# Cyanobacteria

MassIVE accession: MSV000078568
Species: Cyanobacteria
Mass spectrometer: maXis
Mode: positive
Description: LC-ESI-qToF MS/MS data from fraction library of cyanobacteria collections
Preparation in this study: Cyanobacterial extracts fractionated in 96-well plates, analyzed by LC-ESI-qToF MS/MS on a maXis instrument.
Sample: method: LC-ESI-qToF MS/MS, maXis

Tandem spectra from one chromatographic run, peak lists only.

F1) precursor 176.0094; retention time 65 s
vs (above 60% of base peak): m/z 101.0006, 116.0025, 146.0059
s (25-60%): m/z 97.9923, 106.9971, 137.0004
m (5-25%): m/z 100.0718, 117.0002, 138.9485, 156.9607

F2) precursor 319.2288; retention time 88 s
vs (above 60% of base peak): m/z 162.9716, 240.9872
m (5-25%): m/z 151.0971, 164.9761, 180.9851, 186.1949, 198.9934, 204.0005, 235.8700, 242.9823

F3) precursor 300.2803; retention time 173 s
vs (above 60% of base peak): m/z 140.1419, 171.1260, 195.1012, 235.1336, 235.2266, 237.9960, 260.1103, 262.1075, 281.7583, 293.1006

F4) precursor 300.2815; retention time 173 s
vs (above 60% of base peak): m/z 140.1411, 166.0487, 263.7298, 264.2313
s (25-60%): m/z 119.0828, 220.1034, 223.0967, 247.0562, 250.1002, 257.2427

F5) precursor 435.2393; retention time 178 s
vs (above 60% of base peak): m/z 165.0654, 203.1025, 210.0726, 275.0945, 283.1135, 291.0078, 300.2752, 388.9689, 417.1481, 433.2164

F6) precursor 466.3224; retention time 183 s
vs (above 60% of base peak): m/z 412.2816
s (25-60%): m/z 430.2937
m (5-25%): m/z 199.1455, 337.2532, 338.2513, 413.2834, 420.1688, 431.2991, 448.3037, 463.1882

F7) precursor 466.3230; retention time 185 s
vs (above 60% of base peak): m/z 412.2824, 430.2949
s (25-60%): m/z 319.2375, 337.2534
m (5-25%): m/z 105.0643, 223.0953, 413.2837, 431.2902, 448.3044, 463.2001

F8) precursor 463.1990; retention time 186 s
vs (above 60% of base peak): m/z 412.2809, 430.2902
s (25-60%): m/z 227.1417, 337.2522
m (5-25%): m/z 158.0810, 199.1480, 213.1631, 293.2268, 419.1575, 431.2921

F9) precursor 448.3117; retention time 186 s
vs (above 60% of base peak): m/z 197.1330, 235.0938, 368.0325, 391.1693, 403.1700, 404.2097, 405.1945, 413.2904, 430.2849, 431.1925

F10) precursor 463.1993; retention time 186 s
vs (above 60% of base peak): m/z 412.2818, 430.2924
s (25-60%): m/z 337.2496
m (5-25%): m/z 209.1313, 213.1588, 251.1770, 319.2392, 413.2883, 448.3024, 463.1949

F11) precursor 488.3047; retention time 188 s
vs (above 60% of base peak): m/z 207.1130, 347.1178, 413.2643, 464.7526, 486.2695
s (25-60%): m/z 121.9825, 146.0701, 259.0330, 431.2865, 471.2878

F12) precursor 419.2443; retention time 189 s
vs (above 60% of base peak): m/z 419.2380
s (25-60%): m/z 417.2256
m (5-25%): m/z 132.0434, 217.1191, 223.0660, 277.0983, 317.1324, 373.1685, 375.1379, 387.1790

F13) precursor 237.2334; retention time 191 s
vs (above 60% of base peak): m/z 237.2305
s (25-60%): m/z 235.1271
m (5-25%): m/z 94.0542, 126.9720, 147.0796, 164.0539, 167.1520, 170.0633, 177.0881, 205.1097

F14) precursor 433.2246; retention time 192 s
vs (above 60% of base peak): m/z 389.1911
s (25-60%): m/z 263.0847, 303.1615, 311.0724, 355.1119, 361.2029, 389.0938, 431.1982
m (5-25%): m/z 233.1185, 280.1602

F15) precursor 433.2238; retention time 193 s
vs (above 60% of base peak): m/z 389.1929, 431.1999
s (25-60%): m/z 233.1096, 263.1266, 263.1492, 317.1423, 337.1695, 355.1906, 385.1507, 390.1988

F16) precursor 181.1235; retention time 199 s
vs (above 60% of base peak): m/z 101.0014, 145.0996, 163.1078
s (25-60%): m/z 93.0684, 107.0851, 135.1132, 139.0698, 153.1245, 154.1285, 163.0738

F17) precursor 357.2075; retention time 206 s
vs (above 60% of base peak): m/z 339.1896, 355.1829
s (25-60%): m/z 128.0576, 213.1254
m (5-25%): m/z 175.1072, 185.0557, 246.1682, 253.1245, 255.0789, 257.1829

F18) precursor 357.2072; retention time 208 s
vs (above 60% of base peak): m/z 339.1898
s (25-60%): m/z 340.2002, 355.1848
m (5-25%): m/z 123.0773, 149.0566, 179.0108, 204.1386, 288.9565, 343.1812, 355.2789

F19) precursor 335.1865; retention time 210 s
vs (above 60% of base peak): m/z 335.1829
m (5-25%): m/z 125.0552, 197.9740, 212.0607, 221.1242, 259.1402, 295.2813, 297.1796, 328.1444, 333.2026

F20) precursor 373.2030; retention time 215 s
vs (above 60% of base peak): m/z 191.0656, 286.1528, 327.1516, 371.1789
s (25-60%): m/z 187.1123, 192.0708, 229.1190, 231.0970, 246.1223, 355.1866

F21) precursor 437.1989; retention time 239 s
vs (above 60% of base peak): m/z 437.1926
m (5-25%): m/z 142.0829, 174.0424, 207.0788, 240.1043, 357.1994, 435.2228
w (below 5%): m/z 290.6786, 340.2019, 435.2737

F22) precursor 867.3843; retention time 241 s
vs (above 60% of base peak): m/z 453.1649
s (25-60%): m/z 437.1924, 455.1665
m (5-25%): m/z 301.0721, 438.1896, 439.1947, 449.2130, 453.2393, 454.1732, 577.2871

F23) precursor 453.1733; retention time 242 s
vs (above 60% of base peak): m/z 113.9715, 167.0683, 189.0409, 340.1279, 353.1605, 355.1814, 373.1704, 395.1714, 416.2170, 428.8219

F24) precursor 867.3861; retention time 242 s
vs (above 60% of base peak): m/z 453.1665
m (5-25%): m/z 174.0946, 357.1817, 409.9306, 431.2117, 437.1895, 438.1992, 449.2101, 454.1725, 455.1674

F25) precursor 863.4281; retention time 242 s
vs (above 60% of base peak): m/z 453.1626
s (25-60%): m/z 437.1926, 438.1990, 454.1698
m (5-25%): m/z 297.0448, 447.1618, 449.2173, 449.2898, 547.4443, 683.0960

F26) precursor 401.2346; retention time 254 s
vs (above 60% of base peak): m/z 399.2161
s (25-60%): m/z 100.1136, 207.1346, 289.0688, 318.2506, 325.0508, 337.1834, 356.1785, 383.2298, 399.2693

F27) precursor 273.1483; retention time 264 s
vs (above 60% of base peak): m/z 273.1447
m (5-25%): m/z 93.0685, 140.9792, 157.0059, 177.0644, 197.0191, 228.0400, 232.1066, 233.9083, 256.1163

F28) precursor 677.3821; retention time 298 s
vs (above 60% of base peak): m/z 515.3185
s (25-60%): m/z 421.1244, 473.0186, 503.2791, 513.7143, 516.3246, 517.3091
m (5-25%): m/z 161.1328, 375.2346, 535.1545

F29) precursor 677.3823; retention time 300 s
vs (above 60% of base peak): m/z 515.3185
s (25-60%): m/z 157.0956, 221.0342, 366.1068, 422.1362, 502.2660, 516.3245, 552.1207, 620.1525, 635.7437

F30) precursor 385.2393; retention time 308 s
vs (above 60% of base peak): m/z 385.2346
m (5-25%): m/z 211.0759, 227.1458, 239.1302, 325.2153, 331.1394, 357.0198, 369.2438, 383.2170, 383.6983

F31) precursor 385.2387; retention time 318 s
vs (above 60% of base peak): m/z 385.2333
s (25-60%): m/z 347.1705, 383.2200
m (5-25%): m/z 217.0398, 309.2031, 347.6761, 363.0210, 367.6822, 376.7128, 383.2659

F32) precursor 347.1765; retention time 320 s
vs (above 60% of base peak): m/z 331.2615, 345.1987
s (25-60%): m/z 101.0056, 107.0959, 119.0847, 147.0264, 189.1639, 228.0528, 240.2364, 281.1804

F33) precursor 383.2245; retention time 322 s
vs (above 60% of base peak): m/z 124.0486, 195.1010, 207.0669, 291.2079, 325.1758, 339.1882, 345.6710, 347.1677, 347.6648, 381.3277

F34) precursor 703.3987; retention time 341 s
vs (above 60% of base peak): m/z 541.3340
s (25-60%): m/z 193.0768, 241.0639, 285.1191, 289.2511, 341.2065, 347.0887, 363.0777, 363.2189, 642.7787

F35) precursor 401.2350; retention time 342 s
vs (above 60% of base peak): m/z 219.1005, 227.0986, 274.1509, 353.1687, 399.2133
s (25-60%): m/z 179.0665, 220.1070, 259.1357, 314.1837, 315.1474

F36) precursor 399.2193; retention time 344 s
vs (above 60% of base peak): m/z 219.0973, 227.1021
s (25-60%): m/z 179.0653, 228.1012, 259.1284, 299.1526, 313.1719, 315.1514, 381.1997
m (5-25%): m/z 227.0514

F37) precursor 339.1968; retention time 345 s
vs (above 60% of base peak): m/z 277.1767, 337.2318
s (25-60%): m/z 137.0567
m (5-25%): m/z 109.0666, 170.1098, 204.0816, 235.1484, 249.1861, 304.0662, 323.1930

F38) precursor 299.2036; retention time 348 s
vs (above 60% of base peak): m/z 133.0991, 145.0951, 183.1170, 265.1990
s (25-60%): m/z 105.0664, 131.0849, 155.0857, 181.0955, 195.1115, 255.1714

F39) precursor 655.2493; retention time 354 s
vs (above 60% of base peak): m/z 273.1522, 370.1707, 423.2190, 508.2050, 523.2018, 539.2283, 551.2320, 553.2110, 568.2327, 639.2307

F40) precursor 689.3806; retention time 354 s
vs (above 60% of base peak): m/z 357.2013
s (25-60%): m/z 358.2068
m (5-25%): m/z 191.0647, 231.0976, 232.0976, 337.1539, 339.1902, 340.1929, 355.1507, 689.3893

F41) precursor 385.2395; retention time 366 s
vs (above 60% of base peak): m/z 383.2197
s (25-60%): m/z 121.1004, 152.9794, 367.2658
m (5-25%): m/z 166.9939, 232.0825, 236.0931, 259.1675, 280.9606, 359.0842

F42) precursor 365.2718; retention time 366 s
vs (above 60% of base peak): m/z 365.2681
s (25-60%): m/z 347.2548
m (5-25%): m/z 123.0753, 129.0643, 165.0822, 207.0958, 302.1507, 345.2386, 363.2093, 363.2512

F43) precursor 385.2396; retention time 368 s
vs (above 60% of base peak): m/z 142.0756, 207.0844, 269.0914, 271.1228, 315.1971, 321.2047, 367.2399, 371.1438, 374.8726, 383.2208

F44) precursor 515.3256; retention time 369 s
vs (above 60% of base peak): m/z 513.3026
s (25-60%): m/z 144.1041, 178.0643, 184.0904, 231.0616, 295.2192, 307.1531, 348.1476, 403.0246, 507.2163

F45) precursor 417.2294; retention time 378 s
vs (above 60% of base peak): m/z 219.0962
s (25-60%): m/z 179.0642, 194.0907, 383.2130
m (5-25%): m/z 247.1247, 251.0866, 259.1316, 273.1444, 285.1456, 291.1102

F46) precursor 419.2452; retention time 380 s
vs (above 60% of base peak): m/z 219.0981
s (25-60%): m/z 179.0652, 273.1462
m (5-25%): m/z 193.0854, 217.1232, 247.1308, 331.1521, 383.2173, 385.2339, 419.2419

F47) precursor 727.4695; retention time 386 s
vs (above 60% of base peak): m/z 196.0473, 271.1453, 278.1978, 335.2155, 381.1370, 641.9208, 656.7865, 678.1053, 697.3235, 708.5532

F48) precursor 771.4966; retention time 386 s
vs (above 60% of base peak): m/z 156.9958, 158.0150, 247.1027, 275.1752, 372.1679, 385.2316, 462.9559, 471.3316, 503.0155, 602.3097

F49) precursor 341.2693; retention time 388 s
vs (above 60% of base peak): m/z 283.1481, 301.1469, 339.1874
s (25-60%): m/z 189.1301, 203.0599, 235.0790, 257.1785, 269.1210, 288.0309, 298.9213

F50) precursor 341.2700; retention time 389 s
vs (above 60% of base peak): m/z 341.2655
m (5-25%): m/z 127.0037, 129.0689, 267.1363, 280.1309, 283.1449, 292.1771, 292.8954, 331.1475, 339.1953

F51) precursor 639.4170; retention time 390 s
vs (above 60% of base peak): m/z 155.0642, 217.1132, 285.1094, 335.1323, 386.1746, 405.1574, 498.1131, 515.1954, 540.9305, 550.2192

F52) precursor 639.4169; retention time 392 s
vs (above 60% of base peak): m/z 187.1222, 301.1331, 333.0769, 539.2563, 554.7904, 576.2405, 577.2256, 589.3484, 621.2719, 627.2565

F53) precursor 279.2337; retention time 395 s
vs (above 60% of base peak): m/z 149.0217
m (5-25%): m/z 147.1129, 150.0251, 162.1403, 205.0833, 262.2531
w (below 5%): m/z 131.0825, 161.1321, 237.1160, 245.1050

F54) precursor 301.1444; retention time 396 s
vs (above 60% of base peak): m/z 301.1399
m (5-25%): m/z 117.0687, 243.2109, 257.1863, 263.1693, 283.1974, 284.2065, 285.2224, 299.2014
w (below 5%): m/z 258.2802

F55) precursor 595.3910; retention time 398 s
vs (above 60% of base peak): m/z 595.3826
w (below 5%): m/z 160.0484, 271.1593, 277.0711, 317.2079, 319.2246, 331.1674, 374.0643, 509.2756, 593.3029

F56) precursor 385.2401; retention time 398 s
vs (above 60% of base peak): m/z 383.2176
s (25-60%): m/z 132.0802, 157.0686, 179.1419, 191.0416, 223.0664, 271.1101, 325.4029, 331.1693, 369.2602

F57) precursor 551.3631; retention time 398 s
vs (above 60% of base peak): m/z 189.1262, 275.1396, 277.1374, 277.1771, 317.1724, 325.1982, 334.1607, 424.1371, 465.2457, 466.2608

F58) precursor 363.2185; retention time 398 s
vs (above 60% of base peak): m/z 135.0753, 159.0881, 165.0245, 195.1210, 211.1054, 229.1169, 255.1621, 292.8904, 299.2106, 361.2365

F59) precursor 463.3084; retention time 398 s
vs (above 60% of base peak): m/z 463.3015
m (5-25%): m/z 158.9701, 229.1177, 302.0923, 306.1012, 325.0906, 333.6515, 413.8823, 446.0818, 461.2729

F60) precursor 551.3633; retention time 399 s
vs (above 60% of base peak): m/z 127.0305, 155.0693, 271.1853, 298.1028, 367.1821, 406.1938, 425.2064, 465.2452, 498.2602, 523.1960

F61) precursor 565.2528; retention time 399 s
vs (above 60% of base peak): m/z 565.2449
m (5-25%): m/z 255.1429, 281.0909, 371.2246, 460.1858, 478.2353, 521.2178, 522.2245, 550.2230, 562.3835

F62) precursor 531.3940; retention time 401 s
vs (above 60% of base peak): m/z 312.6620, 313.2641, 482.2504, 529.3771
s (25-60%): m/z 236.1639, 240.8762, 269.0658, 296.9941, 320.1749, 351.2042

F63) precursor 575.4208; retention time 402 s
vs (above 60% of base peak): m/z 263.1435, 285.2376, 333.1572, 335.1839, 354.0035, 369.1110, 378.1405, 511.3138, 559.4844, 573.4261

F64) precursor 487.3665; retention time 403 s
vs (above 60% of base peak): m/z 485.3444
s (25-60%): m/z 133.0887, 165.0987, 188.0493, 211.0215, 223.0264, 229.0816, 359.0395, 360.1642, 485.1437

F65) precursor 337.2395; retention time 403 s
vs (above 60% of base peak): m/z 177.1230
m (5-25%): m/z 166.0940, 178.1273, 195.0966, 195.1342, 218.1492, 261.2223, 296.2527, 319.2213, 320.2314

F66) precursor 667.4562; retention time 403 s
vs (above 60% of base peak): m/z 211.0614, 229.0717, 335.1882, 353.1946
s (25-60%): m/z 193.0497, 247.0843, 371.2070, 383.1689, 507.2971, 664.4697

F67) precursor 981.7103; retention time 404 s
vs (above 60% of base peak): m/z 667.4446
s (25-60%): m/z 211.0625, 229.0741, 247.0819, 335.1896, 353.1998, 371.2086, 383.1719, 507.2959, 668.4493

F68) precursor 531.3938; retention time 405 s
vs (above 60% of base peak): m/z 531.3865
m (5-25%): m/z 183.0498
w (below 5%): m/z 133.1001, 192.1077, 245.2296, 287.0995, 338.1053, 359.2242, 362.1537, 503.2266

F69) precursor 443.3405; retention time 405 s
vs (above 60% of base peak): m/z 443.3347
m (5-25%): m/z 138.0549, 163.0768, 165.0884, 170.0663, 211.0646, 229.0701, 266.1060, 315.1681, 440.3118

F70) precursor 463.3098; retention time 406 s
vs (above 60% of base peak): m/z 156.0744, 186.0844, 377.1979, 461.2251
s (25-60%): m/z 171.1214, 237.0296, 254.1292, 306.1074, 337.1609, 460.4155

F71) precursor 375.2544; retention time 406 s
vs (above 60% of base peak): m/z 104.0569, 134.0660, 167.0401, 187.0838, 229.0719, 279.1608, 289.1428, 326.7174, 333.4143, 373.2630

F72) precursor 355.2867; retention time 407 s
vs (above 60% of base peak): m/z 151.0430, 185.0448, 227.1229, 229.0770, 251.1554, 283.1397, 286.1317, 335.1860, 340.3628, 353.2006

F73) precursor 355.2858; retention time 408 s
vs (above 60% of base peak): m/z 355.2805
s (25-60%): m/z 211.0607
m (5-25%): m/z 119.1173, 167.1015, 210.1023, 227.1688, 229.0693, 335.1833, 353.1982, 353.2630

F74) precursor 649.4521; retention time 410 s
vs (above 60% of base peak): m/z 207.0965, 337.2328
m (5-25%): m/z 208.1015, 335.1878, 338.2366, 339.2478, 353.1981, 649.4498
w (below 5%): m/z 155.1038, 376.2181

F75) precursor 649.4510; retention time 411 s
vs (above 60% of base peak): m/z 337.2341
s (25-60%): m/z 207.0973, 338.2384, 339.2479, 353.1992
m (5-25%): m/z 211.0634, 331.2264, 332.2303, 335.1884, 646.3763

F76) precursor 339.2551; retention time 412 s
vs (above 60% of base peak): m/z 207.0971
s (25-60%): m/z 337.2314
m (5-25%): m/z 208.0997
w (below 5%): m/z 166.0933, 177.1235, 195.0955, 261.2232, 296.2545, 319.2163, 337.1068

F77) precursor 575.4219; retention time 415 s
vs (above 60% of base peak): m/z 105.0360, 153.0533, 306.8883, 346.1342, 346.2120, 418.8122, 460.2496, 460.8134, 478.2628, 524.1705

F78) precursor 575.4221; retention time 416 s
vs (above 60% of base peak): m/z 233.0691, 309.2080, 319.1212, 365.1862, 374.0408, 447.8192, 451.2036, 457.4826, 555.4188, 573.3107

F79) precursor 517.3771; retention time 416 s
vs (above 60% of base peak): m/z 517.3694
m (5-25%): m/z 159.1130, 163.0767, 205.1214, 243.9407, 245.1172, 325.1405, 359.2616, 457.8531, 510.2651

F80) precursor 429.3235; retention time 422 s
vs (above 60% of base peak): m/z 158.9621, 205.0775, 227.1419, 229.0809, 231.1340, 324.3364, 325.2116, 341.2032, 373.1937, 383.1877

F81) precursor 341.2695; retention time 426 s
vs (above 60% of base peak): m/z 341.2649
m (5-25%): m/z 137.1349, 141.9619, 153.0235, 179.1125, 242.2835, 300.1785, 305.2379, 339.1785, 339.2508

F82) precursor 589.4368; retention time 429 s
vs (above 60% of base peak): m/z 133.1022, 170.9940, 193.0743, 255.1173, 317.2145, 338.1672, 341.2119, 391.8158, 587.2483, 587.3592

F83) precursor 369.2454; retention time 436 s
vs (above 60% of base peak): m/z 277.1775
s (25-60%): m/z 163.0589, 187.1467, 197.1334, 262.8237, 273.1522, 323.2197, 342.1430, 343.1931, 367.2876

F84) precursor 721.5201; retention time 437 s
vs (above 60% of base peak): m/z 377.2277
m (5-25%): m/z 369.2379, 369.2916, 378.2342
w (below 5%): m/z 257.1019, 355.2626, 370.2448, 379.2635, 395.2196, 719.3975

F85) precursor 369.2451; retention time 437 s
vs (above 60% of base peak): m/z 281.1789, 367.2752
s (25-60%): m/z 105.0653, 173.1348, 278.1776, 289.2107, 301.1584, 325.2228, 332.8878, 367.3046

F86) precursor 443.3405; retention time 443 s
vs (above 60% of base peak): m/z 111.1146, 142.0779, 151.9863, 213.1631, 246.9119, 277.2195, 314.8858, 375.7128, 405.6820, 441.2719

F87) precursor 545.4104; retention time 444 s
vs (above 60% of base peak): m/z 197.1278, 224.0989, 234.1003, 249.2542, 312.1304, 365.6542, 450.8148, 484.2055, 505.2732, 542.4595

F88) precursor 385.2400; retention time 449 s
vs (above 60% of base peak): m/z 298.1876
s (25-60%): m/z 257.1487
m (5-25%): m/z 177.0866, 181.0807, 218.1224, 258.1547, 261.1443, 297.1782, 299.1931, 315.1921

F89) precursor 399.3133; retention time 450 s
vs (above 60% of base peak): m/z 129.0189, 193.0990, 196.1199, 230.1638, 245.0764, 249.0527, 259.0904, 277.0870, 363.8557, 381.3433

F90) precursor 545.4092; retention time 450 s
vs (above 60% of base peak): m/z 545.4019
s (25-60%): m/z 543.3529
m (5-25%): m/z 329.1505, 514.2512
w (below 5%): m/z 167.0863, 279.2348, 369.2478, 393.4087, 527.3188, 543.1358

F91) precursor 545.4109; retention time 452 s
vs (above 60% of base peak): m/z 543.3463
s (25-60%): m/z 221.1404, 234.0662, 332.9634, 349.7160, 374.2169, 401.9059, 490.8755, 524.7161, 525.8748

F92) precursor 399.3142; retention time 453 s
vs (above 60% of base peak): m/z 379.2974
s (25-60%): m/z 145.1044, 157.0955, 187.1109, 201.0986, 259.1414, 301.2168, 339.2665, 355.1658, 397.3084

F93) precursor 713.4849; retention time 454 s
vs (above 60% of base peak): m/z 369.2385
s (25-60%): m/z 367.2185, 370.2443
m (5-25%): m/z 327.1815, 371.2352, 385.2307, 394.8152, 433.2432, 711.4602, 713.4747

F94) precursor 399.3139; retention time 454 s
vs (above 60% of base peak): m/z 112.1178, 251.1746, 361.2852, 369.3170, 379.2961, 397.3108
s (25-60%): m/z 211.1514, 269.1894, 353.3348, 357.0504

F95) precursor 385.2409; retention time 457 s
vs (above 60% of base peak): m/z 258.1570, 299.1605
s (25-60%): m/z 217.1176, 367.2210
m (5-25%): m/z 218.1249, 259.1584, 275.1603, 287.1603, 300.1631, 339.1895

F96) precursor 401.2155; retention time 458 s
vs (above 60% of base peak): m/z 399.3058
m (5-25%): m/z 71.9462, 102.0887, 155.1086, 275.1082, 299.1926, 315.1364, 315.2391, 353.2016, 401.2185

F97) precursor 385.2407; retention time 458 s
vs (above 60% of base peak): m/z 299.1597
s (25-60%): m/z 218.1244
m (5-25%): m/z 217.1176, 258.1569, 259.1278, 275.1609, 287.1584, 300.1622, 339.1889, 367.2203

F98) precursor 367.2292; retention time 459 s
vs (above 60% of base peak): m/z 365.2594
s (25-60%): m/z 145.0921, 157.1036, 177.1239, 264.1569, 285.0579, 299.1642, 307.2638, 321.1247, 347.2892

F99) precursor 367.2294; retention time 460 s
vs (above 60% of base peak): m/z 123.0659, 209.0961, 228.1172, 229.1133, 231.0607, 235.1266, 271.2461, 288.1172, 297.1843, 365.2672

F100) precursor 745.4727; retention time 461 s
vs (above 60% of base peak): m/z 385.2319
s (25-60%): m/z 259.1269, 386.2354
m (5-25%): m/z 178.0933, 219.0956, 260.1295, 367.2193
w (below 5%): m/z 218.1242, 247.1280, 387.2356

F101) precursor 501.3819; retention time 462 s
vs (above 60% of base peak): m/z 177.0192, 190.1041, 284.1285, 367.2157, 382.2143, 393.2072, 435.1843, 437.3101, 456.7541, 483.1628

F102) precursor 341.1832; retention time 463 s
vs (above 60% of base peak): m/z 104.9993, 133.0954, 156.0921, 183.0362, 196.1426, 223.0614, 237.1361, 241.1373, 270.0916, 339.1874

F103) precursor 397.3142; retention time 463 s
vs (above 60% of base peak): m/z 195.1120, 269.1836, 287.1986, 377.2737, 379.2980, 380.3011, 397.3085
s (25-60%): m/z 147.1233, 151.1434, 183.1116

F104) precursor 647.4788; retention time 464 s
vs (above 60% of base peak): m/z 347.1935
s (25-60%): m/z 341.1767, 348.1956
m (5-25%): m/z 215.1441, 325.2662, 337.2383, 342.1817, 343.1951, 343.7205, 344.2091

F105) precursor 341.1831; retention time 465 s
vs (above 60% of base peak): m/z 205.0501, 339.1914
s (25-60%): m/z 101.0558, 118.0684, 121.1025, 150.1345, 189.1262, 243.1454, 283.2237, 301.2138

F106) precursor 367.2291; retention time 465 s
vs (above 60% of base peak): m/z 277.1764
s (25-60%): m/z 137.0591, 365.3190
m (5-25%): m/z 151.0738, 157.0986, 159.1148, 231.1709, 278.1812, 341.2311, 365.1540

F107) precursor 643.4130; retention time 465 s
vs (above 60% of base peak): m/z 341.1772
m (5-25%): m/z 133.0999, 197.1304, 201.1244, 296.1263, 319.2241, 342.1789, 382.2019, 494.3178, 629.4607

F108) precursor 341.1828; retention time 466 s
vs (above 60% of base peak): m/z 95.0899, 129.0685, 159.1177, 171.0327, 199.1529, 205.0570, 259.1221, 285.2298, 286.1752, 339.1851

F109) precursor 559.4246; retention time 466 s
vs (above 60% of base peak): m/z 559.4172
m (5-25%): m/z 167.0038, 209.1312, 263.1264, 424.1766, 433.2637, 511.3345, 515.2848, 515.3661, 557.3387

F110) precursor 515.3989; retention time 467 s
vs (above 60% of base peak): m/z 130.0903, 157.0979, 175.0279, 359.8606, 377.6746, 434.1671, 492.2124, 513.3345
s (25-60%): m/z 251.2275, 423.0948

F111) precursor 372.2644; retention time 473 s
vs (above 60% of base peak): m/z 372.2614
s (25-60%): m/z 369.2895, 370.3028
m (5-25%): m/z 171.0774, 219.9882, 244.0122, 285.1768, 301.1898, 370.2089, 370.2519

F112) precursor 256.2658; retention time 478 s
vs (above 60% of base peak): m/z 256.2625
w (below 5%): m/z 111.0748, 119.0849, 127.0753, 135.0890, 148.0881, 178.9605, 189.8959, 203.1389, 217.0839

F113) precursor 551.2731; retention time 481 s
vs (above 60% of base peak): m/z 421.2392, 461.2325
s (25-60%): m/z 135.0519, 159.0877, 285.1360, 478.2535, 487.7589, 523.2551, 533.2580, 548.3259

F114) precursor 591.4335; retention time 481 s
vs (above 60% of base peak): m/z 411.3593
s (25-60%): m/z 412.3633
m (5-25%): m/z 268.2168, 271.1946, 274.2680, 344.1444, 363.2712, 413.3785, 589.4139, 591.4274

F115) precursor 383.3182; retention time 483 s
vs (above 60% of base peak): m/z 258.1558
s (25-60%): m/z 147.1134, 201.1326, 204.1131, 299.1576, 331.2843, 338.2582, 363.3096, 364.3067, 367.2501

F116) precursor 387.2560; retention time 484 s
vs (above 60% of base peak): m/z 258.1578, 299.1606
s (25-60%): m/z 217.1192
m (5-25%): m/z 218.1247, 257.1504, 259.1573, 275.1591, 300.1646, 301.1762, 385.2295

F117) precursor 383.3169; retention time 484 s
vs (above 60% of base peak): m/z 258.1550, 299.1608
s (25-60%): m/z 194.9371, 210.1379, 217.1218, 217.2040, 219.0931, 363.3009, 381.2542, 381.3337

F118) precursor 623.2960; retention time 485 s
vs (above 60% of base peak): m/z 561.2493
s (25-60%): m/z 562.2541
m (5-25%): m/z 475.2338, 487.2531, 488.2213, 517.2525, 519.2739, 533.2525, 563.2606, 564.2632
